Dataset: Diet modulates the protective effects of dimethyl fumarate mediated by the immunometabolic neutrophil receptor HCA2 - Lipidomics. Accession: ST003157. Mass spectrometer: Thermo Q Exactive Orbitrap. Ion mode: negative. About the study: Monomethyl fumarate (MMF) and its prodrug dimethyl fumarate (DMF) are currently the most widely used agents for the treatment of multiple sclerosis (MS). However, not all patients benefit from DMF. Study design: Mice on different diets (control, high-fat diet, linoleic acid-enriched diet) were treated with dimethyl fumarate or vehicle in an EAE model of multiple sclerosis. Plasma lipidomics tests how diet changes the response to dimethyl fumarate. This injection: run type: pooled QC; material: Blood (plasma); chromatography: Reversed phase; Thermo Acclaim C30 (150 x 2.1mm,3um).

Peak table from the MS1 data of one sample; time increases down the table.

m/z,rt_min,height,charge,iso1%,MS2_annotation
1397.7685,1.20,7.0e5,-,-,
480.7936,1.26,7.3e5,-,-,
472.7626,1.26,6.2e5,-,-,
498.7650,1.26,6.0e5,-,-,
558.8093,1.26,5.5e5,-,-,
568.8385,1.26,5.5e5,-,-,
560.8068,1.26,5.4e5,-,-,
500.8512,1.26,5.3e5,-,-,
550.7780,1.26,5.2e5,-,-,
490.8228,1.26,5.2e5,-,-,
488.7364,1.26,5.2e5,-,-,
492.8192,1.26,4.8e5,-,-,
574.7834,1.26,4.3e5,-,-,
1343.7148,1.26,4.3e5,-,-,
618.7645,1.26,4.3e5,-,-,
576.7810,1.26,3.9e5,-,-,
808.3990,1.28,1.3e6,-,-,
518.6057,1.28,1.3e6,-,-,
502.6318,1.28,1.3e6,-,-,
578.5613,1.28,1.2e6,-,-,
560.5905,1.28,1.2e6,-,-,
576.5645,1.28,1.2e6,-,-,
458.6499,1.28,1.2e6,-,-,
444.6730,1.28,1.1e6,-,-,
460.6473,1.28,1.1e6,-,-,
500.6348,1.28,9.5e5,-,-,
562.5875,1.28,9.0e5,-,-,
442.6758,1.28,9.0e5,-,-,
516.6079,1.28,8.4e5,-,-,
540.7498,1.28,7.7e5,-,-,
268.7999,1.28,7.4e5,-,-,
594.5354,1.28,7.3e5,-,-,
474.7592,1.28,4.8e5,-,-,
470.6755,1.28,4.8e5,-,-,
506.7961,1.28,4.3e5,-,-,
468.6787,1.28,4.1e5,-,-,
510.6631,1.28,3.9e5,-,-,
357.0285,1.36,5.5e6,-,-,
418.9990,1.36,1.2e6,-,-,
572.2420,1.36,5.1e5,-,-,
313.0648,1.40,1.0e7,1,8,
335.0467,1.40,6.4e6,-,-,
351.0115,1.40,3.6e6,-,-,
329.0387,1.40,2.0e6,-,-,
351.0208,1.40,2.0e6,-,-,
643.1036,1.40,1.4e6,-,-,
665.0871,1.40,1.3e6,-,-,
649.1198,1.40,1.2e6,1,17,
627.1377,1.40,9.6e5,-,-,
366.9853,1.40,8.4e5,-,-,
687.0698,1.40,6.4e5,-,-,
277.0731,1.40,5.9e5,-,-,
693.0828,1.40,5.8e5,-,-,
709.0540,1.40,4.8e5,-,-,
512.2678,1.40,4.6e5,-,-,
671.1013,1.40,4.5e5,-,-,
329.0298,1.44,1.3e7,1,12,
514.2834,1.44,9.7e6,1,27,
621.1201,1.44,1.5e6,-,-,
703.0384,1.44,5.2e5,-,-,
731.0357,1.44,4.9e5,-,-,
291.0829,1.49,4.6e7,1,12,
273.0723,1.49,2.2e6,1,14,C10H13N2O7-
979.1606,1.49,4.0e5,-,-,
283.1545,1.53,6.8e5,-,-,C15H23O5-
347.0023,1.53,4.5e5,-,-,
343.9941,1.58,2.5e7,1,11,
341.9988,1.58,1.7e6,-,-,
498.2887,1.58,1.7e6,1,30,
329.2326,1.58,7.0e5,-,-,
407.2796,1.58,5.4e5,-,-,
315.1268,1.58,5.2e5,-,-,
365.0227,1.61,8.5e5,-,-,
329.0461,1.64,2.9e6,1,11,
267.1596,1.64,1.1e6,-,-,C15H23O4-
300.0043,1.67,1.7e6,-,-,
315.0408,1.67,1.4e6,1,14,
658.0670,1.75,4.2e5,-,-,
484.2670,1.79,7.3e5,1,25,LPC 12:0; C20H42NO7P [M+HCOO]-
265.1474,1.97,4.4e6,1,13,
297.1523,2.02,5.9e5,1,20,
309.1735,2.21,6.3e5,1,18,
311.1681,2.29,1.5e6,1,20,
562.3141,2.29,7.2e5,1,29,LPC 18:3; C26H48NO7P [M+HCOO]-
512.2984,2.32,2.0e6,1,25,LPC 14:0; C22H46NO7P [M+HCOO]-
532.0185,2.32,4.8e5,-,-,
619.2881,2.34,1.0e6,1,29,LPI 20:4; C29H49O12P [M-H]-
353.1995,2.34,6.3e5,1,18,
612.3296,2.45,5.6e6,1,31,LPC 22:6; C30H50NO7P [M+HCOO]-
538.3139,2.45,3.7e6,1,25,
397.2253,2.45,5.2e5,1,20,
552.3084,2.49,3.7e6,1,31,C29H47NO7P-
478.2927,2.49,1.1e6,1,23,C23H45NO7P-
582.2826,2.54,1.5e6,1,42,
1131.6608,2.54,1.2e6,1,52,
293.1785,2.54,1.1e6,-,-,
656.3167,2.54,8.3e5,1,34,
524.2768,2.54,4.2e5,-,-,LPE 22:6; C27H44NO7P [M-H]-
588.3294,2.59,2.6e7,1,31,LPC 20:4; C28H50NO7P [M+HCOO]-
528.3081,2.59,1.6e7,1,31,C27H47NO7P-
1107.6608,2.59,2.8e6,1,59,
303.2319,2.59,1.1e6,-,-,
1175.6487,2.59,8.1e5,1,45,
325.1832,2.63,1.6e6,1,18,
500.2770,2.63,9.1e5,1,45,
1602.9923,2.63,6.7e5,1,105,
1626.9889,2.63,4.5e5,1,116,
564.3293,2.67,6.7e7,1,30,C26H50NO7P [M+HCOO]-
504.3084,2.67,3.2e7,1,28,C25H47NO7P-
1083.6607,2.67,5.5e6,1,58,
558.2822,2.67,4.1e6,1,26,
279.2320,2.67,2.1e6,1,20,
1151.6479,2.67,1.2e6,1,44,
526.3135,2.67,7.4e5,1,23,
578.3454,2.67,5.2e5,1,48,
1219.6339,2.67,4.9e5,1,85,
604.2329,2.67,4.5e5,1,37,
863.3254,2.67,4.4e5,1,74,
608.3555,2.67,4.3e5,-,-,
534.2824,2.72,2.7e6,1,28,
632.3169,2.72,1.6e6,1,25,
476.2767,2.72,9.4e5,1,33,LPE 18:2; C23H44NO7P [M-H]-
700.3045,2.72,5.5e5,-,-,
590.3454,2.90,3.3e6,1,32,LPC 20:3; C28H52NO7P [M+HCOO]-
530.3242,2.90,2.1e6,1,28,
614.3453,2.93,1.9e6,1,36,
554.3240,2.93,1.3e6,1,36,C29H49NO7P-
337.2048,2.93,4.0e5,-,-,
339.1990,2.98,1.2e6,1,24,
596.0087,3.02,6.7e5,1,42,
606.0372,3.06,2.2e6,1,57,
1035.6618,3.10,1.0e7,1,63,
1530.9901,3.10,2.2e6,-,-,
1103.6486,3.10,2.1e6,1,45,
1171.6368,3.10,9.6e5,1,51,
554.3447,3.10,9.2e5,1,33,
1129.6639,3.10,8.2e5,1,41,
540.3722,3.10,6.6e5,-,-,
584.3553,3.10,5.1e5,-,-,C27H55NO10P-
580.2334,3.10,4.2e5,1,49,
1239.6215,3.10,3.9e5,-,-,
540.3294,3.14,9.9e7,1,29,
480.3084,3.14,3.4e7,1,27,
1061.6770,3.14,2.7e6,1,53,
608.3169,3.14,2.2e6,1,26,
255.2325,3.14,1.5e6,1,25,
676.3039,3.14,6.0e5,1,42,
1557.0076,3.14,5.6e5,1,99,
1135.5875,3.14,4.5e5,-,-,
1068.7206,3.20,2.2e6,1,55,
573.3889,3.25,2.9e7,1,29,
513.3676,3.25,1.5e7,1,28,
510.2822,3.25,4.5e6,1,22,
572.3826,3.25,1.8e6,-,-,
288.2917,3.25,1.3e6,1,25,
452.2771,3.25,1.3e6,-,-,LPE 16:0; C21H44NO7P [M-H]-
1101.7802,3.25,7.2e5,-,-,
566.3450,3.29,4.2e7,1,29,LPC 18:1; C26H52NO7P [M+HCOO]-
506.3238,3.29,2.3e7,1,28,
1094.7362,3.29,2.5e6,1,54,
1087.6924,3.29,1.9e6,1,66,
281.2477,3.29,1.8e6,1,22,
634.3327,3.29,1.3e6,1,26,C28H54NNaO11P-
512.3611,3.29,1.0e6,-,-,
641.3774,3.29,8.5e5,-,-,
702.3194,3.29,5.7e5,-,-,
1155.6786,3.29,4.1e5,-,-,
485.3368,3.34,3.2e6,1,23,
543.3422,3.39,9.5e6,1,27,
536.2983,3.39,2.3e6,1,28,
489.2589,3.39,1.7e6,1,39,
473.2813,3.39,1.2e6,1,28,
478.2928,3.39,7.9e5,1,34,
592.3614,3.47,6.5e5,1,34,LPC 20:2; C28H54NO7P [M+HCOO]-
532.3401,3.47,4.2e5,1,32,
655.4212,3.51,5.8e5,1,46,
466.3298,3.58,4.5e5,1,28,
526.3510,3.58,4.0e5,1,30,
554.3459,3.65,8.7e5,1,29,
494.3250,3.65,3.9e5,1,32,C24H49NO7P-
660.1678,3.73,8.8e5,1,41,
570.1720,3.73,5.7e5,1,38,
557.1077,3.76,6.3e5,1,35,
485.0682,3.76,5.9e5,1,26,
680.0568,3.79,3.2e6,1,57,
670.0285,3.79,1.8e6,1,50,
1124.1875,3.79,9.4e5,1,96,
608.2646,3.97,7.2e5,1,28,
736.2733,3.97,4.6e5,1,30,
568.3612,4.01,7.2e7,1,31,
508.3399,4.01,4.2e7,1,28,C25H51NO7P-
1091.7243,4.01,7.5e6,1,60,
636.3487,4.01,3.6e6,1,31,
1159.7114,4.01,3.4e6,1,60,
283.2636,4.01,3.2e6,1,15,
1227.6977,4.01,2.3e6,1,59,
1615.0845,4.01,1.7e6,-,-,
1684.0769,4.01,1.2e6,1,47,
1295.6855,4.01,1.1e6,1,63,
1751.0603,4.01,9.4e5,1,86,
1819.0490,4.01,5.6e5,1,129,
582.3771,4.01,5.1e5,1,40,
1259.6353,4.01,4.5e5,1,38,
714.2916,4.01,4.2e5,1,41,
558.3323,4.01,4.1e5,1,27,
538.3142,4.04,6.0e6,1,29,
704.3362,4.04,1.5e6,1,26,
594.3768,4.04,1.2e6,1,33,LPC 20:1; C28H56NO7P [M+HCOO]-
534.3556,4.04,8.2e5,1,31,
772.3236,4.04,7.5e5,1,26,
1363.6741,4.04,6.4e5,1,55,
840.3114,4.04,4.0e5,1,28,
568.4077,4.04,3.9e5,-,-,
480.3090,4.09,1.6e6,1,27,
754.0782,4.24,4.5e5,1,66,
582.3805,4.39,4.1e5,1,31,LPC 19:0; C27H56NO7P [M+HCOO]-
655.4244,4.70,8.6e5,1,42,C39H59O8-
465.3043,5.03,3.7e7,1,30,
550.2822,5.03,1.4e6,1,29,
601.2796,5.03,5.2e5,1,35,
669.2675,5.03,5.1e5,1,29,
533.2919,5.06,1.9e6,1,32,
953.5988,5.06,6.5e5,1,64,
737.2546,5.06,3.9e5,1,30,
913.5863,5.22,4.8e5,1,58,
915.6016,5.25,1.8e6,1,61,C56H83O10-
961.6076,5.25,5.4e5,1,55,
951.5785,5.25,4.0e5,1,59,
479.3213,5.34,5.2e5,1,30,
605.4070,5.71,5.8e5,1,38,C35H57O8-
691.5043,5.73,6.0e5,1,43,SM 30:1;O2; C35H71N2O6P [M+HCOO]-
493.3363,5.73,3.9e5,1,35,
736.5204,5.78,7.7e6,1,47,
804.5075,5.78,9.7e5,1,48,
409.3116,5.86,9.8e5,1,32,
574.4522,6.56,1.3e6,1,37,
719.5354,6.96,1.5e6,1,43,SM 32:1;O2; C37H75N2O6P [M+HCOO]-
659.5139,6.96,7.2e5,1,42,
764.5508,7.03,2.0e6,1,49,
1191.7694,7.05,8.0e5,1,73,
1189.7564,7.05,5.5e5,1,80,
1254.7660,7.05,4.5e5,1,81,
1370.7787,7.08,3.9e6,1,75,C65H116N3O27-
915.5997,7.08,1.0e6,1,63,C56H83O10-
1438.7663,7.08,6.6e5,1,85,
969.6102,7.08,4.4e5,1,76,
722.4982,7.11,1.2e6,1,35,PC 28:0; C36H72NO8P [M+HCOO]-
848.5454,7.11,9.5e5,1,50,C46H78NO8P [M+HCOO]-
898.5610,7.11,8.8e5,1,51,
745.5509,7.18,2.6e6,1,46,SM 34:2;O2; C39H77N2O6P [M+HCOO]-
685.5292,7.18,1.1e6,1,42,C38H74N2O6P-
748.5140,7.21,6.2e5,1,46,C38H74NO8P [M+HCOO]-
798.5300,7.32,1.2e6,1,48,PC 34:4; C42H76NO8P [M+HCOO]-
588.4667,7.43,7.8e5,1,35,
874.5612,7.46,3.0e6,1,53,
942.5485,7.46,4.8e5,1,53,
824.5454,7.48,2.5e6,1,51,PC 36:5; C44H78NO8P [M+HCOO]-
774.5294,7.55,3.4e6,1,46,PC 32:2; C40H76NO8P [M+HCOO]-
881.5193,7.55,7.9e5,1,53,
714.5081,7.55,6.1e5,1,42,
1472.8263,7.55,3.9e5,1,78,
848.5451,7.66,4.4e5,1,58,
733.5502,7.70,1.5e6,1,42,
740.5236,7.72,8.8e5,1,43,
868.5319,7.72,6.9e5,1,48,
673.5288,7.72,6.3e5,1,39,
800.5450,7.75,6.2e6,1,48,PC 34:3; C42H78NO8P [M+HCOO]-
936.5197,7.75,4.1e5,1,64,
850.5606,7.79,1.2e7,1,51,
918.5482,7.79,1.4e6,1,52,C48H82NNaO12P-
790.5399,7.79,1.0e6,1,50,
986.5355,7.79,9.9e5,1,53,
1054.5229,7.79,6.4e5,1,56,
1122.5098,7.79,4.0e5,1,55,
732.5632,7.81,9.9e5,-,-,
778.5685,7.81,4.8e5,1,45,
825.5485,7.90,1.1e6,-,-,
763.5609,7.90,4.5e5,1,42,
957.4435,7.90,4.3e5,1,56,
1025.4314,7.90,4.1e5,1,45,
857.5187,7.93,1.5e7,1,51,
925.5064,7.93,2.0e6,1,50,
993.4938,7.93,9.3e5,1,54,
1061.4810,7.93,7.4e5,1,53,
1129.4679,7.93,5.1e5,1,54,
962.5355,7.98,1.3e6,1,51,
1030.5230,7.98,8.5e5,1,50,
1098.5099,7.98,5.1e5,1,57,
826.5608,8.02,2.0e7,1,50,
883.5345,8.02,7.2e6,1,53,PI 38:5; C47H81O13P [M-H]-
766.5392,8.02,2.1e6,1,48,
894.5481,8.02,1.8e6,1,52,
951.5220,8.02,7.2e5,1,51,C48H81NaO15P-
900.5768,8.07,8.1e5,1,52,C50H82NO8P [M+HCOO]-
812.5460,8.07,5.7e5,1,45,
972.4914,8.07,4.1e5,1,49,
1040.4789,8.07,4.0e5,1,63,
833.5195,8.12,4.4e6,1,46,PI 34:2; C43H79O13P [M-H]-
901.5081,8.12,5.1e5,1,47,
1474.8427,8.22,7.5e5,1,81,
820.5147,8.24,3.2e6,1,48,
859.5354,8.24,1.8e6,1,51,
888.5022,8.24,4.2e5,1,59,
1173.7616,8.33,2.2e6,1,78,
1238.7713,8.33,7.5e5,1,87,
1275.7002,8.33,6.5e5,1,72,
740.5231,8.33,6.3e5,1,48,
1175.7760,8.35,8.1e6,1,77,C73H107O12-
800.5451,8.35,4.7e6,1,48,PC 34:3; C42H78NO8P [M+HCOO]-
788.5453,8.35,1.5e6,1,46,PC 33:2; C41H78NO8P [M+HCOO]-
1221.7813,8.35,8.8e5,1,79,
846.5292,8.35,8.7e5,1,51,
868.5322,8.35,5.5e5,1,47,
936.5205,8.35,4.5e5,1,44,
1211.7535,8.35,3.9e5,1,81,
896.5505,8.44,5.2e5,1,44,
828.5625,8.49,6.5e6,1,43,
918.5477,8.49,5.2e6,1,52,C48H82NNaO12P-
1656.1197,8.49,2.5e6,1,109,
986.5349,8.49,2.0e6,1,48,
1054.5221,8.49,9.6e5,1,50,
1792.0926,8.49,6.6e5,1,132,
1132.4650,8.49,4.6e5,1,74,
1122.5092,8.49,4.4e5,1,56,
850.4924,8.49,4.3e5,-,-,
2427.6651,8.49,3.9e5,-,-,
1634.1197,8.49,3.9e5,1,84,
850.5602,8.53,8.6e7,1,52,PC 38:6; C46H80NO8P [M+HCOO]-
747.5656,8.53,3.5e7,1,45,
687.5439,8.53,1.2e7,1,43,
790.5386,8.53,7.6e6,1,50,C45H78NO8P [M-H]-
1553.1239,8.53,2.6e6,1,92,
815.5537,8.53,2.3e6,1,73,
1621.1109,8.53,1.4e6,1,85,
1724.1054,8.53,1.2e6,1,107,
996.4900,8.53,9.7e5,1,58,
864.5752,8.53,9.4e5,1,47,
1064.4780,8.53,7.6e5,1,65,
1689.1004,8.53,7.3e5,1,110,
1450.1307,8.53,7.1e5,1,83,
714.5521,8.53,6.6e5,1,53,
814.5605,8.53,6.6e5,-,-,
951.5266,8.53,4.3e5,1,63,
2359.6762,8.53,4.1e5,-,-,
840.5318,8.53,4.0e5,1,63,
1010.5055,8.53,4.0e5,1,48,
884.5403,8.57,9.7e5,-,-,
1682.1364,8.57,5.2e5,1,116,
860.5373,8.57,4.9e5,-,-,
876.5764,8.63,1.2e7,1,56,C49H83NO10P-
750.5293,8.63,3.1e6,1,43,PC 30:0; C38H76NO8P [M+HCOO]-
944.5634,8.63,8.3e5,1,65,
690.5083,8.63,6.9e5,1,44,
796.5137,8.67,5.2e6,1,48,
1398.8103,8.67,7.4e5,1,78,
1588.1883,8.67,5.5e5,1,86,
864.5012,8.67,4.0e5,1,60,
782.6386,8.71,3.3e7,1,45,
722.6170,8.71,8.1e6,1,47,
753.5421,8.71,3.1e6,1,43,
850.6234,8.71,3.0e6,1,49,
781.6324,8.71,1.5e6,-,-,
918.6138,8.71,1.3e6,1,49,
1520.2768,8.71,6.9e5,1,79,
928.5693,8.71,4.3e5,1,70,
822.5299,8.74,4.1e6,1,55,
871.5347,8.74,1.1e6,1,57,PI 37:4; C46H81O13P [M-H]-
986.6008,8.74,6.4e5,1,55,
844.5325,8.79,8.6e5,1,50,
912.5216,8.79,4.3e5,-,-,
776.5453,8.83,1.6e7,1,45,
716.5239,8.83,2.9e6,1,38,
773.5813,8.83,9.9e5,1,49,SM 36:2;O2; C41H81N2O6P [M+HCOO]-
1030.5229,8.83,7.0e5,1,48,
627.4996,8.83,4.2e5,-,-,
762.5082,8.89,2.4e6,1,45,PE 38:6; C43H74NO8P [M-H]-
972.4908,8.89,2.0e6,1,50,
1558.1036,8.89,1.5e6,1,76,
1744.0950,8.89,1.3e6,1,89,
1564.1974,8.89,7.1e5,1,83,
1626.0942,8.89,5.4e5,1,106,
2525.6429,8.89,4.7e5,1,154,
1812.0813,8.89,4.4e5,1,102,
1108.4641,8.89,4.0e5,-,-,
826.5610,8.93,2.1e8,1,50,
740.5466,8.93,5.3e7,1,43,
766.5391,8.93,2.5e7,1,50,
1608.1195,8.93,1.1e7,1,98,
894.5478,8.93,6.9e6,1,51,
1522.1060,8.93,3.6e6,1,93,
739.5403,8.93,3.6e6,-,-,
1676.1084,8.93,3.6e6,1,91,
772.5135,8.93,3.0e6,1,45,
840.5752,8.93,2.1e6,1,57,
808.5343,8.93,1.7e6,1,43,
2389.6699,8.93,1.7e6,1,129,
1590.0934,8.93,1.1e6,1,97,
2304.6594,8.93,1.0e6,-,-,
2457.6564,8.93,8.6e5,1,147,
816.5307,8.93,7.3e5,1,54,
